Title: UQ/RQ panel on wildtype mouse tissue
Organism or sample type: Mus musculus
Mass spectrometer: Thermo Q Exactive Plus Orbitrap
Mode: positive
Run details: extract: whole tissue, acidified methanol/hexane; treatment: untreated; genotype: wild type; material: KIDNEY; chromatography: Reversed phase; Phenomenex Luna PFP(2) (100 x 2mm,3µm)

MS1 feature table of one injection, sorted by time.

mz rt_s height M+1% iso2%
880.598 99 2.2e4 - -
727.546 99 2.0e4 - -
859.520 100 3.8e4 - -
789.646 100 2.8e4 - -
758.234 100 2.2e4 - -
769.267 100 2.2e4 - -
765.527 100 1.8e4 - -
768.322 100 5.0e4 - -
617.181 100 3.7e4 - -
892.510 100 2.0e4 - -
826.547 100 1.9e4 - -
858.512 100 5.6e4 - -
829.555 101 2.7e4 - -
874.496 101 2.8e4 - -
883.529 101 2.0e4 - -
882.507 101 1.8e4 - -
789.544 101 2.0e4 - -
907.601 101 2.2e4 - -
902.562 101 1.7e4 - -
856.527 101 3.1e4 - -
920.491 101 1.8e4 - -
844.530 102 3.0e4 - -
860.540 102 5.2e4 - -
839.545 102 4.0e4 - -
861.556 102 3.4e4 78 -
747.478 102 2.1e4 - -
856.514 102 3.2e4 - -
858.486 102 4.1e4 - -
920.474 102 2.2e4 - -
913.567 102 2.0e4 - -
854.566 103 2.5e4 - -
789.626 103 2.4e4 - -
864.590 103 2.1e4 - -
863.577 103 1.9e4 - -
862.548 103 2.3e4 - -
869.477 103 2.2e4 - -
880.595 103 2.0e4 - -
788.541 103 3.5e4 - -
850.522 103 2.0e4 72 -
845.538 103 2.0e4 - -
900.547 103 1.8e4 - -
856.524 104 3.2e4 - -
878.611 104 2.4e4 - -
898.600 104 2.0e4 - -
907.631 104 2.3e4 - -
739.543 104 1.8e4 - -
884.526 104 2.7e4 - -
892.506 104 1.9e4 90 -
816.700 104 1.8e4 - -
825.477 105 1.9e4 - -
840.542 105 2.7e4 - -
927.516 105 2.0e4 - -
920.485 105 1.9e4 - -
758.230 105 2.1e4 - -
853.512 105 3.8e4 - -
858.509 105 4.6e4 - -
825.472 105 1.8e4 - -
762.581 106 4.3e4 - -
892.510 106 2.2e4 - -
859.519 106 3.5e4 - -
742.544 106 3.1e4 - -
797.581 106 2.1e4 - -
727.544 106 1.9e4 - -
788.542 106 3.8e4 38 -
702.548 106 2.0e4 - -
768.928 106 1.9e4 - -
869.480 107 2.3e4 - -
789.644 107 2.5e4 - -
926.518 107 2.2e4 - -
831.572 107 4.7e4 - -
758.223 107 2.3e4 - -
866.481 107 1.8e4 - -
877.559 107 1.7e4 - -
875.501 108 2.1e4 - -
927.515 108 1.7e4 - -
768.777 108 5.0e4 - -
874.486 108 2.5e4 - -
805.564 108 2.3e4 - -
763.437 108 1.9e4 - -
789.533 108 1.8e4 - -
816.698 108 1.9e4 - -
925.509 108 3.7e4 - -
876.536 108 3.5e4 56 -
822.455 109 2.8e4 - -
831.560 109 4.5e4 - -
842.487 109 2.0e4 - -
866.469 109 1.9e4 - -
833.238 109 1.8e4 - -
850.495 109 2.4e4 - -
805.557 109 2.6e4 - -
762.602 110 5.0e4 - -
864.578 110 1.7e4 - -
762.580 111 4.7e4 - -
926.513 111 2.0e4 - -
805.554 111 2.6e4 - -
885.539 111 2.1e4 60 -
762.603 112 5.3e4 - -
789.646 112 2.8e4 - -
758.231 112 2.3e4 - -
754.556 112 3.2e4 - -
829.542 112 2.2e4 - -
854.571 112 2.1e4 - -
758.218 113 2.7e4 - -
822.455 113 2.2e4 - -
874.492 113 2.0e4 - -
856.515 113 2.6e4 - -
680.470 113 1.9e4 - -
700.531 113 1.9e4 - -
765.536 113 1.8e4 - -
883.565 113 1.7e4 - -
907.620 113 3.4e4 - -
789.625 113 2.2e4 - -
842.610 114 3.9e4 - -
880.602 114 1.9e4 - -
882.603 114 3.8e4 - -
858.517 115 3.3e4 - -
731.602 115 3.2e4 - -
797.591 115 2.0e4 - -
884.534 115 2.3e4 - -
876.543 116 2.7e4 - -
789.647 116 2.6e4 - -
762.581 116 4.7e4 - -
856.510 116 2.4e4 - -
815.690 116 5.3e4 - -
864.602 116 1.9e4 - -
758.221 116 2.0e4 - -
815.714 116 5.9e4 - -
876.530 116 2.2e4 - -
788.543 117 4.1e4 - -
768.260 117 3.7e4 - -
856.519 117 2.6e4 - -
716.533 117 2.4e4 - -
797.588 117 2.1e4 - -
789.647 117 2.7e4 - -
854.573 117 2.1e4 - -
635.540 117 1.9e4 - -
884.526 118 2.2e4 - -
764.534 118 3.8e4 - -
861.604 118 2.5e4 - -
829.556 118 2.3e4 - -
815.690 118 5.6e4 - -
840.550 118 3.4e4 - -
775.537 119 2.2e4 - -
815.714 119 5.6e4 - -
789.536 119 2.6e4 - -
822.475 119 1.8e4 - -
858.511 119 3.6e4 - -
892.500 120 1.8e4 - -
768.928 120 1.8e4 - -
880.585 120 1.8e4 - -
758.233 120 2.2e4 - -
868.478 120 2.7e4 - -
789.626 121 2.4e4 - -
799.541 121 3.8e4 - -
884.524 121 2.2e4 - -
722.507 121 1.9e4 - -
876.541 121 3.0e4 49 -
741.531 121 2.1e4 - -
630.552 121 6.5e4 - -
829.552 121 2.4e4 - -
758.218 122 2.1e4 - -
815.715 122 5.8e4 - -
788.537 122 3.8e4 - -
859.529 122 3.1e4 - -
716.534 122 2.1e4 - -
831.571 123 5.7e4 - -
864.581 123 2.0e4 - -
880.605 123 2.2e4 - -
854.574 123 1.9e4 - -
815.691 123 5.2e4 - -
762.582 124 4.7e4 - -
856.512 124 2.0e4 - -
805.557 125 2.5e4 - -
758.230 125 2.2e4 - -
797.594 125 2.2e4 - -
769.673 125 3.1e4 - -
604.536 125 3.9e4 - -
929.583 125 2.7e4 - -
764.529 125 3.6e4 50 -
768.260 125 2.5e4 - -
789.625 125 2.5e4 - -
856.533 125 2.3e4 - -
864.601 125 1.8e4 - -
758.218 126 2.0e4 - -
839.551 126 2.8e4 - -
860.504 126 1.7e4 - -
762.603 126 5.8e4 - -
829.541 126 1.8e4 - -
797.581 127 2.0e4 - -
880.603 127 2.0e4 - -
741.526 127 2.1e4 - -
680.479 128 2.5e4 - -
789.535 128 2.3e4 - -
839.545 128 2.6e4 - -
884.525 129 2.3e4 78 59
815.691 129 5.6e4 - -
764.533 129 3.6e4 - -
758.226 129 2.1e4 - -
769.673 129 2.9e4 - -
900.588 130 2.6e4 - -
885.544 130 2.2e4 - -
736.580 130 5.0e4 - -
861.605 130 1.9e4 - -
880.619 130 2.4e4 - -
854.561 131 1.8e4 - -
788.640 131 6.7e4 - -
876.538 131 2.8e4 - -
839.557 131 2.4e4 - -
900.551 131 2.1e4 - -
815.715 132 5.7e4 - -
883.528 132 1.8e4 - -
797.584 132 1.9e4 - -
885.535 132 1.8e4 - -
829.546 132 1.8e4 - -
789.646 133 2.5e4 - -
798.537 133 6.4e4 - -
789.537 133 2.1e4 - -
829.559 134 1.9e4 - -
764.530 134 3.3e4 - -
769.673 134 2.6e4 - -
840.554 134 3.2e4 - -
864.596 134 1.9e4 - -
758.231 134 2.3e4 - -
789.626 134 2.7e4 - -
797.592 135 2.3e4 - -
758.222 135 2.2e4 - -
748.518 136 2.6e4 - -
797.578 136 1.8e4 - -
840.553 136 3.2e4 - -
889.577 137 6.4e4 - -
876.544 137 3.6e4 - -
839.550 137 2.7e4 - -
829.556 137 2.1e4 - -
884.521 137 1.9e4 - -
868.480 137 2.2e4 - -
856.534 137 1.9e4 - -
765.538 137 1.8e4 - -
816.700 138 2.1e4 - -
839.550 138 3.0e4 - -
832.241 138 2.1e4 - -
885.542 138 1.9e4 - -
722.507 139 1.8e4 - -
856.559 139 1.8e4 - -
925.510 140 2.4e4 - -
832.250 140 1.9e4 - -
840.558 141 3.4e4 - -
864.611 142 2.6e4 - -
883.529 142 1.8e4 - -
880.581 143 1.9e4 - -
900.574 143 2.0e4 - -
768.260 144 2.0e4 - -
802.565 144 1.8e4 - -
852.510 144 2.9e4 - -
829.544 144 2.0e4 - -
704.571 145 2.9e4 - -
844.624 145 3.4e4 55 -
884.593 145 2.5e4 - -
758.232 145 2.4e4 - -
885.557 145 1.8e4 - -
797.590 145 2.1e4 - -
860.514 146 2.0e4 - -
900.571 146 1.9e4 - -
789.625 146 2.3e4 - -
788.641 146 6.2e4 - -
900.549 148 1.8e4 - -
883.525 148 1.8e4 - -
789.646 148 2.5e4 - -
788.621 149 5.3e4 - -
815.691 149 5.8e4 - -
789.536 150 2.2e4 - -
758.234 150 1.9e4 - -
789.647 151 2.5e4 - -
856.562 151 1.7e4 - -
815.691 151 6.1e4 - -
788.541 151 4.7e4 59 -
797.592 152 1.9e4 - -
933.537 152 1.8e4 - -
877.539 152 1.8e4 - -
738.539 152 2.1e4 - -
758.221 152 2.1e4 - -
839.551 152 2.8e4 - -
829.547 152 1.9e4 - -
797.580 152 1.8e4 - -
841.564 152 1.8e4 - -
852.512 153 2.7e4 - -
742.543 153 2.5e4 - -
789.626 153 2.3e4 - -
789.538 154 2.2e4 - -
758.229 154 2.4e4 - -
860.517 154 1.9e4 - -
880.598 154 1.8e4 - -
884.521 154 1.7e4 - -
815.716 154 5.4e4 - -
716.532 155 1.9e4 56 -
731.602 155 2.7e4 - -
788.642 156 6.5e4 - -
840.554 156 3.3e4 - -
821.622 156 3.5e4 - -
797.579 156 1.9e4 - -
802.565 156 1.7e4 - -
805.559 157 2.2e4 - -
829.558 158 1.8e4 - -
797.592 158 2.0e4 - -
885.542 158 2.3e4 - -
788.642 158 6.3e4 - -
832.247 159 2.3e4 - -
864.589 159 2.1e4 - -
764.539 159 4.4e4 - -
789.627 159 2.3e4 - -
733.552 160 2.0e4 - -
815.717 161 5.5e4 - -
829.557 161 1.7e4 - -
821.618 161 3.1e4 - -
731.596 161 3.1e4 - -
884.518 161 1.7e4 - -
859.520 162 2.6e4 - -
716.537 162 1.8e4 36 -
829.548 162 1.8e4 - -
892.515 162 1.7e4 - -
704.568 163 3.3e4 - -
860.518 163 2.0e4 - -
833.590 163 2.1e4 - -
884.524 163 1.8e4 - -
797.593 163 2.0e4 - -
765.546 163 2.4e4 - -
755.566 163 2.3e4 - -
731.600 164 2.8e4 - -
821.616 164 2.9e4 - -
758.223 164 2.1e4 - -
797.582 165 2.0e4 - -
933.535 165 2.0e4 - -
815.716 165 5.9e4 - -
864.589 165 1.8e4 - -
789.540 166 2.4e4 - -
840.549 167 2.7e4 - -
788.641 167 5.4e4 - -
832.242 167 2.0e4 - -
797.595 167 1.9e4 - -
856.565 168 1.9e4 - -
876.546 168 2.9e4 - -
852.513 168 2.3e4 - -
815.694 169 5.2e4 - -
933.542 169 1.8e4 - -
759.218 170 2.0e4 - -
864.584 170 2.0e4 - -
884.528 170 1.8e4 - -
789.551 171 1.9e4 - -
797.593 171 1.9e4 - -
716.535 171 1.8e4 - -
698.558 171 4.0e4 - -
805.564 172 2.0e4 - -
805.556 172 2.1e4 - -
797.580 172 1.8e4 - -
789.650 172 2.4e4 - -
860.520 172 1.9e4 - -
699.561 173 1.9e4 - -
721.565 173 2.1e4 - -
815.716 173 5.7e4 - -
860.509 173 1.8e4 - -
797.593 174 1.8e4 - -
765.557 174 2.4e4 - -
757.560 174 1.9e4 - -
742.551 175 2.0e4 - -
765.537 175 2.0e4 - -
797.581 176 1.8e4 - -
797.597 176 2.0e4 - -
762.603 176 6.3e4 - -
789.549 177 2.7e4 - -
789.650 177 2.6e4 - -
758.229 177 2.5e4 - -
805.563 178 1.9e4 - -
757.560 179 1.8e4 - -
860.517 179 1.8e4 - -
858.510 180 2.7e4 - -
742.545 180 2.0e4 - -
789.545 180 2.6e4 - -
902.565 180 1.9e4 50 -
876.546 181 3.1e4 - -
933.539 183 2.0e4 - -
716.537 184 2.1e4 - -
742.547 184 2.0e4 46 -
852.523 184 1.8e4 - -
789.630 185 2.1e4 - -
731.596 187 2.3e4 - -
748.524 190 2.4e4 - -
758.227 192 2.4e4 - -
716.555 193 2.8e4 - -
880.592 193 1.8e4 - -
902.576 199 1.8e4 - -
737.482 208 2.0e4 - -
719.553 210 2.0e4 - -
736.485 210 2.9e4 - -
736.580 218 3.2e4 - -
789.647 219 2.6e4 - -
731.587 219 2.1e4 - -
748.526 223 1.9e4 - -
700.574 224 6.1e4 - -
789.632 224 1.9e4 - -
682.567 226 1.9e4 - -
762.607 226 4.2e4 - -
